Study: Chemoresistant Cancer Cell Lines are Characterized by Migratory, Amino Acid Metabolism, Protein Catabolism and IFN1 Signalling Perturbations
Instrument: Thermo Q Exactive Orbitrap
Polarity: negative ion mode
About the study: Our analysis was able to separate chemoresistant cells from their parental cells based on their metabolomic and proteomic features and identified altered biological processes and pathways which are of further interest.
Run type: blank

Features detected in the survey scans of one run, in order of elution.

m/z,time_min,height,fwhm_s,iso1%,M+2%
189.8368,31.33,1.6e5,18,-,-
154.0870,31.33,1.6e5,12,-,-
292.0106,31.33,1.1e5,5,-,-
465.6281,31.34,1.5e5,11,-,-
123.8965,31.34,1.5e5,7,-,-
185.8370,31.36,1.5e5,7,-,-
98.9383,31.36,1.0e5,11,-,-
203.8695,31.37,4.3e5,26,-,-
209.8374,31.37,1.6e5,8,-,-
188.8624,31.39,1.5e5,13,-,-
280.7811,31.39,1.4e5,6,-,-
205.8685,31.40,3.8e5,18,-,-
463.6294,31.40,1.7e5,26,-,-
394.7224,31.42,1.5e5,36,-,-
218.7928,31.42,1.3e5,9,-,-
121.9495,31.43,2.0e5,42,-,-
225.1489,31.43,1.6e5,89,-,-
294.8194,31.45,2.2e5,19,-,-
232.8248,31.45,1.4e5,42,-,-
220.1462,31.45,1.3e5,13,-,-
477.6617,31.48,1.4e5,8,-,-
207.8642,31.49,1.9e5,9,-,-
185.8952,31.49,1.8e5,26,-,-
187.8941,31.49,1.4e5,8,-,-
205.8001,31.51,3.0e5,12,-,-
296.7973,31.51,2.8e5,15,-,-
391.6887,31.51,2.3e5,7,-,-
203.8595,31.51,2.1e5,10,-,-
477.6280,31.51,1.7e5,24,-,-
304.7940,31.51,1.5e5,17,-,-
139.0068,31.51,1.4e5,43,-,-
185.8402,31.51,1.4e5,10,-,-
107.9375,31.51,1.3e5,13,-,-
279.7998,31.51,1.0e5,9,-,-
121.0404,31.51,1.0e5,9,-,-
203.8082,31.52,2.3e5,17,-,-
135.9706,31.55,1.2e5,9,-,-
203.8024,31.57,2.2e5,11,-,-
260.8498,31.57,2.0e5,10,-,-
205.7951,31.58,2.7e5,12,-,-
453.3346,31.58,1.6e5,9,-,-
98.9369,31.58,1.6e5,37,-,-
195.8719,31.58,1.6e5,15,-,-
372.6980,31.58,1.5e5,16,-,-
394.6967,31.60,1.2e5,5,-,-
221.0819,31.61,1.6e5,13,-,-
292.7940,31.61,1.4e5,12,-,-
188.8625,31.63,1.3e5,20,-,-
287.1604,31.63,9.1e4,8,-,-
385.2341,31.64,1.3e5,19,-,-
122.9673,31.64,9.5e4,9,-,-
189.8366,31.66,1.2e5,9,-,-
302.7963,31.67,1.4e5,14,-,-
105.9321,31.67,1.3e5,5,-,-
121.0405,31.67,1.0e5,6,-,-
652.4924,31.69,1.8e5,26,-,-
402.7037,31.69,1.4e5,12,-,-
341.7477,31.70,1.0e5,7,-,-
187.8837,31.74,2.5e5,7,-,-
369.9441,31.74,1.2e5,15,-,-
236.8728,31.74,1.2e5,10,-,-
105.9314,31.75,1.6e5,29,-,-
188.8288,31.75,1.6e5,21,-,-
292.0105,31.75,1.2e5,16,-,-
105.9313,31.80,1.6e5,8,-,-
123.8969,31.80,1.5e5,5,-,-
391.6894,31.81,1.4e5,8,-,-
182.9159,31.81,1.3e5,8,-,-
135.9707,31.81,1.0e5,5,-,-
204.8294,31.84,1.2e5,11,-,-
205.7939,31.86,3.3e5,15,-,-
294.8205,31.86,2.9e5,11,-,-
294.6997,31.86,2.5e5,7,-,-
218.7927,31.86,1.8e5,19,-,-
278.7837,31.87,1.0e5,6,-,-
185.8958,31.89,2.2e5,11,-,-
453.3343,31.90,2.0e5,11,-,-
229.7902,31.92,1.5e5,16,-,-
